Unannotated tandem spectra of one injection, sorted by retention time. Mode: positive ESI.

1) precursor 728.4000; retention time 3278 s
tall [30-100%]: 390.2523, 352.3312, 711.4045, 392.2828, 710.7304, 351.3245
medium [5-30%]: 334.3252, 669.5172, 354.3438, 353.3314

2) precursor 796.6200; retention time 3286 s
tall [30-100%]: 737.5404, 183.9863, 655.5555
medium [5-30%]: 753.5075, 738.5772
short [0-5%]: 779.5118, 184.9362, 459.2109, 613.5392, 616.6141

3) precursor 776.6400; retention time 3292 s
tall [30-100%]: 392.2269, 184.0015, 635.5681, 385.2402
medium [5-30%]: 184.9902, 591.5182, 758.5483, 390.2326, 652.5914, 185.9913

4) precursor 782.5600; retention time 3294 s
tall [30-100%]: 723.4956, 641.6015, 392.2719, 184.0068
medium [5-30%]: 420.3074, 599.5112, 391.3015, 764.6116, 602.5894, 421.3060

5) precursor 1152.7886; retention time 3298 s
tall [30-100%]: 1134.8726
medium [5-30%]: 648.7090, 972.8616, 990.7659
short [0-5%]: 630.6130, 1136.0900, 666.7192, 811.0781, 986.0609

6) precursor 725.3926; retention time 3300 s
tall [30-100%]: 351.3268, 708.3893
medium [5-30%]: 333.3382, 339.9920, 707.7748
short [0-5%]: 365.2797, 364.2754

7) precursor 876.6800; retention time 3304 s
tall [30-100%]: 735.6367, 184.0014
medium [5-30%]: 577.5247, 691.7242, 603.6310
short [0-5%]: 817.6192, 859.7553, 693.6137

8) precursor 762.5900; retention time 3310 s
tall [30-100%]: 184.0434
medium [5-30%]: 185.0216, 577.5459, 186.0176

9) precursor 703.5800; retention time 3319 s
tall [30-100%]: 184.0192, 364.2194, 365.2260
medium [5-30%]: 685.5652, 340.2456, 339.2610

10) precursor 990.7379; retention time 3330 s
tall [30-100%]: 972.7621, 648.7255, 973.8317
medium [5-30%]: 413.3885, 666.7465, 503.0244, 691.7292, 810.9357, 863.9576, 974.7993

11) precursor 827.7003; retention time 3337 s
tall [30-100%]: 184.0057, 686.6310
medium [5-30%]: 628.5554, 809.6824, 184.9220
short [0-5%]: 685.6781, 627.5549, 768.5728, 684.7236

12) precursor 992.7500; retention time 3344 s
tall [30-100%]: 975.8188, 974.7041, 992.7378, 856.6163
medium [5-30%]: 691.7258, 663.6830, 635.7618, 857.6562, 812.5957, 913.7939

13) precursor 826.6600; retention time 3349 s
tall [30-100%]: 685.6285, 627.5750, 184.0000
medium [5-30%]: 684.6689, 767.5305, 641.6403
short [0-5%]: 184.9314, 683.6268, 808.6689

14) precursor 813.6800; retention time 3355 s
tall [30-100%]: 184.0235, 628.5592
medium [5-30%]: 795.6640, 651.6646, 753.6115, 754.6061
short [0-5%]: 627.5864, 650.6515, 185.0216

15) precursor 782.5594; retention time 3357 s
tall [30-100%]: 723.5050, 184.0042
medium [5-30%]: 420.3159, 392.2800, 641.6149, 599.5308, 391.3113, 764.6091, 602.5948, 363.2728

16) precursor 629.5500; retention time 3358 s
tall [30-100%]: 341.2765, 264.2238, 342.2778
medium [5-30%]: 343.2725, 345.2396, 265.2028, 611.6097, 271.2055, 289.2178, 267.2040

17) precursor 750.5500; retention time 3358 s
tall [30-100%]: 184.0724
medium [5-30%]: 185.0759, 387.2871, 186.0767
short [0-5%]: 361.2713, 364.2597, 266.2829, 95.0850, 133.1000, 390.2755

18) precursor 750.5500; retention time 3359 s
tall [30-100%]: 364.2202, 390.2311, 387.2458, 183.9986, 732.5233, 392.2689
medium [5-30%]: 361.2380, 609.5384, 184.9912, 359.2083

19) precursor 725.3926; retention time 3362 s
tall [30-100%]: 364.2227, 351.3115, 365.2466, 707.6172, 666.4949, 708.3975, 362.2316
medium [5-30%]: 361.2431, 333.3049, 669.5075

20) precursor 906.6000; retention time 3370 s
tall [30-100%]: 906.5949, 770.6226, 646.5932, 889.7700, 775.6320, 888.5723, 645.5477, 821.6423
medium [5-30%]: 286.9885, 774.7415

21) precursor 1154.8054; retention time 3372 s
tall [30-100%]: 668.7455, 992.7299
medium [5-30%]: 830.7709, 650.6678

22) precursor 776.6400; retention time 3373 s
tall [30-100%]: 392.2743, 184.0223, 385.2668, 591.5625
medium [5-30%]: 390.2545, 635.5790, 758.5638, 185.0139, 577.5433, 733.5112

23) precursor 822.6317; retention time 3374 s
tall [30-100%]: 184.0130, 681.6208, 763.5856
medium [5-30%]: 764.6862, 642.6429, 551.5297, 549.5108, 804.5615, 637.5535, 779.5682

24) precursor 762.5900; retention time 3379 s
tall [30-100%]: 184.0206
medium [5-30%]: 185.0012, 577.5304, 186.0018
short [0-5%]: 378.2672

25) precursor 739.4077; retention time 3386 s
tall [30-100%]: 365.3260, 722.2154
medium [5-30%]: 347.3466, 339.9278, 603.5681, 265.1982, 378.2808, 379.3552, 683.6241, 598.5273

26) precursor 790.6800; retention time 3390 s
tall [30-100%]: 184.0072
medium [5-30%]: 605.5403, 185.0079, 772.6818, 649.5338
short [0-5%]: 731.5013

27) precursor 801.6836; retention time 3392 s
tall [30-100%]: 184.0027
medium [5-30%]: 784.6818, 184.9992, 661.6102
short [0-5%]: 759.5530, 783.7259, 603.5280, 640.7091

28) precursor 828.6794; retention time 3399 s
tall [30-100%]: 184.0191
medium [5-30%]: 666.6755, 629.5766, 687.6729, 769.5640, 184.9427, 810.7383
short [0-5%]: 643.5659, 785.5829, 628.5866

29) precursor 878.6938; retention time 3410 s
tall [30-100%]: 184.0158
medium [5-30%]: 878.6835, 737.6741
short [0-5%]: 592.5613, 579.6318, 605.6710, 761.6306, 185.0165, 577.5590, 747.6255

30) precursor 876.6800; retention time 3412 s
tall [30-100%]: 184.0109
medium [5-30%]: 577.5497, 735.6315, 603.6011, 691.7155
short [0-5%]: 859.8481, 817.5962, 858.6081, 526.3486, 566.4949

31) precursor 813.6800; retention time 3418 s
tall [30-100%]: 183.9936, 628.5639, 632.6444
medium [5-30%]: 633.6340, 795.6456, 650.6335, 651.6418, 631.6337, 753.6015, 754.5427

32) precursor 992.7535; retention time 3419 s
tall [30-100%]: 668.6837
medium [5-30%]: 830.8044, 856.6372, 650.7251, 975.7579, 974.9182, 669.6393
short [0-5%]: 663.7589, 968.5027, 635.7074

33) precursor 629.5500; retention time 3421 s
tall [30-100%]: 341.2665, 264.2243, 342.2753
medium [5-30%]: 345.2412, 343.2717, 262.1923, 271.1768, 611.5588, 537.5222, 289.1967

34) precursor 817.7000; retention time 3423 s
tall [30-100%]: 655.6824, 184.0261
medium [5-30%]: 632.5963, 654.6566, 184.9947, 799.7183, 758.5705, 759.5739
short [0-5%]: 186.0163

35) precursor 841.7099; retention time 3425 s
tall [30-100%]: 184.0048
medium [5-30%]: 823.7107, 656.5802, 717.6164
short [0-5%]: 783.5211, 700.6317, 340.0138, 782.6343, 718.6586, 655.6011

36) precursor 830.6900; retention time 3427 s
tall [30-100%]: 184.0166
medium [5-30%]: 184.9737, 812.7301, 787.5784, 689.6678, 668.7585, 771.5237
short [0-5%]: 631.6377, 186.0004, 446.4005

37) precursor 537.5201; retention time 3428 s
tall [30-100%]: 281.2123, 520.0123, 225.1958
medium [5-30%]: 263.2367, 297.2493, 155.0892, 504.1779, 169.1390, 141.1364, 239.1929

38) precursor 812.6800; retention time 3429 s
tall [30-100%]: 632.6639, 631.6832, 650.6674
medium [5-30%]: 649.6839, 627.5705, 630.6807, 634.6493, 633.6622, 648.6750, 620.6577

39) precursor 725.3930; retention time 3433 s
tall [30-100%]: 364.2395, 365.2487, 351.3304, 707.5690, 666.5270, 708.3989, 362.2630
medium [5-30%]: 361.2414, 669.5154, 333.3074

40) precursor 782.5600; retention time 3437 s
tall [30-100%]: 723.5201, 184.0310
medium [5-30%]: 599.5243, 641.5948, 420.3193, 392.2605, 739.5708
short [0-5%]: 602.5988, 724.5276, 764.6218

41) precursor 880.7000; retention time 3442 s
tall [30-100%]: 184.0067
medium [5-30%]: 184.9839, 621.4644, 579.5240, 821.6054, 863.5201, 793.6046, 186.0707, 862.6635, 607.6067

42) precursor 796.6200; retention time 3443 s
tall [30-100%]: 184.0182, 737.5916, 655.5972
medium [5-30%]: 616.6412, 523.4791, 551.4971, 634.7024, 459.2333, 184.9162, 796.6319

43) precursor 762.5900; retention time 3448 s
tall [30-100%]: 183.9996
medium [5-30%]: 184.9902, 577.5144, 621.6014, 186.0105

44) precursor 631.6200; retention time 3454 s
tall [30-100%]: 264.2569, 613.6166, 612.6677, 265.2362
medium [5-30%]: 601.6607, 600.6673, 282.2500
short [0-5%]: 614.2794, 408.3820, 366.3606

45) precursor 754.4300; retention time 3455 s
tall [30-100%]: 380.3711, 737.4355, 362.3589, 379.3754
medium [5-30%]: 392.2916, 736.7450, 339.9744, 695.4880, 613.5734, 361.3528

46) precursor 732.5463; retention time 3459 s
tall [30-100%]: 184.0100
medium [5-30%]: 392.2892, 420.3370, 591.5955, 714.5577, 364.2525, 341.2957, 393.2678
short [0-5%]: 369.3988, 394.2901

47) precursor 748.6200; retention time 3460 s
tall [30-100%]: 184.0035, 364.2197
medium [5-30%]: 607.5518, 385.2410, 184.9821, 730.5342
short [0-5%]: 563.5458, 186.0078, 390.2335

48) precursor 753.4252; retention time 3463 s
tall [30-100%]: 379.3726, 736.2904, 361.3730
medium [5-30%]: 339.9989

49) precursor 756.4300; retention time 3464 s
tall [30-100%]: 380.3740, 739.4220, 697.5207, 362.3510
medium [5-30%]: 379.3536, 381.3901, 382.3784, 738.7504, 364.3189, 341.9754

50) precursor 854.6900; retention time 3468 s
tall [30-100%]: 184.0013
medium [5-30%]: 713.6509, 184.9556, 795.5569, 655.6546, 854.6902, 794.5933
short [0-5%]: 836.7113, 796.7106, 837.6571

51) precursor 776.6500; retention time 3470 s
tall [30-100%]: 183.9835, 392.2651
medium [5-30%]: 591.5180, 385.2282, 390.2283, 758.5479, 184.9855, 635.5579, 577.5774
short [0-5%]: 387.2351

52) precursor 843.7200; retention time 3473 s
tall [30-100%]: 184.0015, 825.7026
medium [5-30%]: 185.0043, 505.2321, 459.3215, 785.6097, 784.5485, 186.0036, 658.6236, 758.4226

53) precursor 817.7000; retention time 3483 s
tall [30-100%]: 184.0127
medium [5-30%]: 185.0086, 799.7367, 798.7275, 186.0155

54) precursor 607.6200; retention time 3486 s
tall [30-100%]: 589.6345
medium [5-30%]: 551.3330, 266.2457, 267.2502
short [0-5%]: 284.2519, 588.6816, 285.2330, 590.5638, 341.3598, 340.3427

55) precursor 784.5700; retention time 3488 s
tall [30-100%]: 184.0439, 725.5653, 392.2928
medium [5-30%]: 448.3420, 390.2755, 393.3169, 446.3399, 766.6337, 643.6491, 420.3891

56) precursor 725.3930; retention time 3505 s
tall [30-100%]: 364.2247, 365.2301, 666.4787, 351.3099, 707.5518, 362.2182
medium [5-30%]: 708.3489, 361.2191, 339.9967, 333.3087

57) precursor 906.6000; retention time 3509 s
tall [30-100%]: 183.9957, 646.5833, 888.7424, 889.8179, 824.6098, 184.9684, 770.6146, 607.6281
medium [5-30%]: 819.4212, 605.5762

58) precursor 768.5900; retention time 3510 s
tall [30-100%]: 627.5250
medium [5-30%]: 184.0125, 709.5149
short [0-5%]: 628.2133, 725.6058

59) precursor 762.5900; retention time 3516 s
tall [30-100%]: 184.0299, 577.5544
medium [5-30%]: 185.0247, 186.0177
short [0-5%]: 762.6002, 621.6618

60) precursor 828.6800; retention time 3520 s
tall [30-100%]: 687.6374, 184.0132
medium [5-30%]: 629.5698, 810.7006
short [0-5%]: 643.5458, 666.7613, 769.6450

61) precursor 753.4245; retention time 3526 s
tall [30-100%]: 379.3616, 392.2725, 393.2799, 361.3138, 736.4062, 735.6506
medium [5-30%]: 362.2776, 339.9770, 364.2522, 365.2462

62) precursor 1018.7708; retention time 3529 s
tall [30-100%]: 1000.8749, 933.7303, 677.0651, 882.5516, 957.9615
medium [5-30%]: 539.4641, 887.4835, 634.4890, 593.5562, 1009.8411

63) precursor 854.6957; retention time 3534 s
tall [30-100%]: 713.6682, 184.0330
medium [5-30%]: 795.6254, 712.6865, 794.5984, 711.6927, 655.5889, 796.6768
short [0-5%]: 837.6428, 185.0374

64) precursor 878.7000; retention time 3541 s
tall [30-100%]: 737.6553, 183.9962
medium [5-30%]: 819.6683, 579.5483, 605.6138, 577.5462, 761.6653
short [0-5%]: 747.6935, 184.8367, 742.4912

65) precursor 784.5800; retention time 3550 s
tall [30-100%]: 184.0218, 725.5289
medium [5-30%]: 392.2910, 724.5094, 446.3492, 390.2858, 643.6462, 766.6487, 393.3122, 601.6088

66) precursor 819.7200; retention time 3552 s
tall [30-100%]: 184.0002
medium [5-30%]: 184.9953, 801.7296, 634.5847, 185.9937
short [0-5%]: 463.1998, 800.7662, 760.5509

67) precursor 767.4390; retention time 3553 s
tall [30-100%]: 626.5560, 393.3603, 184.0026
medium [5-30%]: 750.4290, 375.3618, 707.5581, 708.5386, 749.7761, 339.9867, 625.5575

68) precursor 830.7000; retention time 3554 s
tall [30-100%]: 668.6558
medium [5-30%]: 689.6531, 184.0209
short [0-5%]: 771.5895, 669.3130, 812.6713, 772.5721, 645.5585, 185.0143

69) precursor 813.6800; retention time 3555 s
tall [30-100%]: 183.9883, 628.5314, 475.3455, 474.3298, 795.6671
medium [5-30%]: 340.2180, 339.2328, 627.5500, 390.2281, 672.6918

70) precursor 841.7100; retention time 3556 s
tall [30-100%]: 782.6328, 781.6605, 184.0001, 656.5737
medium [5-30%]: 823.6918, 783.6035, 679.6997, 780.7502
short [0-5%]: 794.6615, 655.5809

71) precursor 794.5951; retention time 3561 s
tall [30-100%]: 183.9920, 653.5391, 614.6121, 735.5307
medium [5-30%]: 264.1999, 523.4568, 632.6357, 616.7214, 521.5255
short [0-5%]: 777.5491

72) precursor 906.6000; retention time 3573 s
tall [30-100%]: 184.0063
medium [5-30%]: 770.6122, 847.6326, 888.8884, 646.4035, 821.6538, 605.7189, 765.6590, 889.8044, 283.0626

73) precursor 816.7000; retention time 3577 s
tall [30-100%]: 184.0146, 675.6221
medium [5-30%]: 798.7160, 184.9839, 631.5685
short [0-5%]: 797.7253, 654.6776, 757.5319

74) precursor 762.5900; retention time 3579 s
tall [30-100%]: 184.0143, 577.5425
medium [5-30%]: 185.0125, 186.0082
short [0-5%]: 621.5994, 378.2390

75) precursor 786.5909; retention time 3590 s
tall [30-100%]: 184.0141, 392.2530, 395.3209, 448.3251
medium [5-30%]: 768.6530, 420.2980, 474.3364, 364.2412, 392.9278, 339.2498

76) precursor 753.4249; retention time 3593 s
tall [30-100%]: 392.2601, 393.2560, 379.3472, 361.2883, 735.5590
medium [5-30%]: 736.3821, 362.2440, 612.5430, 364.2318, 339.9517

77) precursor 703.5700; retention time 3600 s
tall [30-100%]: 184.0216
medium [5-30%]: 685.5663, 364.2350, 365.2390
short [0-5%]: 340.2689, 339.3008

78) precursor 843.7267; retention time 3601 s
tall [30-100%]: 184.0245
medium [5-30%]: 825.7372, 505.2079, 783.6932, 658.6229, 784.6802, 459.3116, 702.7074
short [0-5%]: 184.9806, 785.6048

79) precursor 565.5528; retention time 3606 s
tall [30-100%]: 309.2731, 253.2278, 565.5604, 291.2597, 297.2435
medium [5-30%]: 169.1056, 183.1020, 197.1685, 239.1526, 155.0917

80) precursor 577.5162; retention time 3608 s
tall [30-100%]: 577.5211, 265.2014
medium [5-30%]: 239.1792, 321.2470, 247.1822, 503.4689
short [0-5%]: 237.1548, 559.5056, 135.0926, 149.0446

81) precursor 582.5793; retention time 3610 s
tall [30-100%]: 582.5866
medium [5-30%]: 298.2617, 311.2532
short [0-5%]: 299.2787, 312.2337, 564.5003, 339.3547, 270.2827, 316.3504, 272.3420

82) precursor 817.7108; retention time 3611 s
tall [30-100%]: 184.0026
medium [5-30%]: 184.9628, 800.7284, 633.6490
short [0-5%]: 799.7275

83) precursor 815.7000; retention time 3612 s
tall [30-100%]: 184.0278
medium [5-30%]: 797.7085, 630.5747, 653.6816
short [0-5%]: 674.6738

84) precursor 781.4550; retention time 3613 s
tall [30-100%]: 407.3776, 389.3734, 764.2750
medium [5-30%]: 656.6498, 339.9537, 657.6635
short [0-5%]: 721.4857, 392.2681, 722.5005, 184.0067

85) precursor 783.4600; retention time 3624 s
tall [30-100%]: 407.4111, 409.4150, 766.3870, 408.4041, 389.3580, 724.5788
medium [5-30%]: 391.4069, 723.5600, 341.9581, 340.0277

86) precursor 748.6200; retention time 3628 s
tall [30-100%]: 184.0039, 364.2467
medium [5-30%]: 385.2570, 607.5530, 730.4951, 184.9925, 390.2236, 563.6057
short [0-5%]: 186.0513, 705.4993

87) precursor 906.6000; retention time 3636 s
tall [30-100%]: 184.0173, 765.6807
medium [5-30%]: 646.5206, 888.8508, 770.7205, 821.6021, 429.1034, 847.7938, 592.6098, 889.8538

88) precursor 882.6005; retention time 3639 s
tall [30-100%]: 622.5375, 741.6977, 183.9766, 823.6516, 864.3375, 623.5995, 283.0027, 826.6549
medium [5-30%]: 795.5584, 621.6196

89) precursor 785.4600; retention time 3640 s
tall [30-100%]: 184.0084, 725.4979
medium [5-30%]: 726.5252, 409.3776, 767.7441, 184.9709, 391.3504, 768.4975, 408.4620, 393.3745

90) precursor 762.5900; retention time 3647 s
tall [30-100%]: 184.0139, 577.5152
medium [5-30%]: 184.9862, 621.6155, 185.9971
short [0-5%]: 378.2275, 578.1234

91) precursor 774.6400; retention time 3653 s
tall [30-100%]: 184.0191
medium [5-30%]: 633.5709, 390.2506, 731.5099
short [0-5%]: 385.2214, 756.6279, 184.9526, 589.5144, 757.6069

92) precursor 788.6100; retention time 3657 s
tall [30-100%]: 184.0410, 603.5687
medium [5-30%]: 647.6760
short [0-5%]: 185.0639, 729.5299

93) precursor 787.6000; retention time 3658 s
tall [30-100%]: 183.9865
medium [5-30%]: 184.9724, 392.2470, 393.2566, 769.6669
short [0-5%]: 449.3866, 448.3776, 396.3450, 602.5770, 395.3726

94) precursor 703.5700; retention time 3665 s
tall [30-100%]: 184.0064
medium [5-30%]: 685.5562, 364.2321, 365.2057
short [0-5%]: 340.2648, 339.2570

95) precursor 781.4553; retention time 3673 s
tall [30-100%]: 407.4189, 389.3915
medium [5-30%]: 764.4565, 656.7155, 339.9998, 657.6951, 721.5136, 722.4973, 763.8494, 392.3116

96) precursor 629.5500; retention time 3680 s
tall [30-100%]: 341.2675, 342.2730
medium [5-30%]: 345.2345, 343.2764, 271.1823, 289.2901, 611.5873, 267.1978
short [0-5%]: 612.4545, 555.5860

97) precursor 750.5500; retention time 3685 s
tall [30-100%]: 364.2428, 390.2656, 387.2736, 392.2903, 732.5619
medium [5-30%]: 361.2553, 609.5721, 184.0239, 365.2504, 359.2712

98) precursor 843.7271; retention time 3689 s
tall [30-100%]: 183.9960, 681.7123, 825.6900
medium [5-30%]: 505.2357, 459.2349, 680.7115, 785.5696, 719.6221, 658.6006, 826.5652

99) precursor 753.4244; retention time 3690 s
tall [30-100%]: 392.2875, 393.2928, 379.3600, 361.2919, 735.6245
medium [5-30%]: 362.2568, 736.4263, 697.6685, 612.5737, 364.2369

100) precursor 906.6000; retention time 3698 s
tall [30-100%]: 184.0173, 646.5352
medium [5-30%]: 847.6944, 770.7287, 824.6815, 605.6800, 765.6859, 846.6365, 184.8967, 821.8609

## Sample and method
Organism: Homo sapiens
Acquired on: LTQ Orbitrap Velos
Study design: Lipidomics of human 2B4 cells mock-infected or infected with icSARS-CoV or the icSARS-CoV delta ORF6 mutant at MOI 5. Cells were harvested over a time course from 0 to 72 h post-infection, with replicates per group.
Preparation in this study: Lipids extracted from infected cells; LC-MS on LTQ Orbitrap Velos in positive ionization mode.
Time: 36 h post-infection
Material: cells
Dose: MOI 5
Method: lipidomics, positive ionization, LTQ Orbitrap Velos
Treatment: mock infection
Strain: 2B4
Title: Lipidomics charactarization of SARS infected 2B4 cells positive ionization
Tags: proteomics
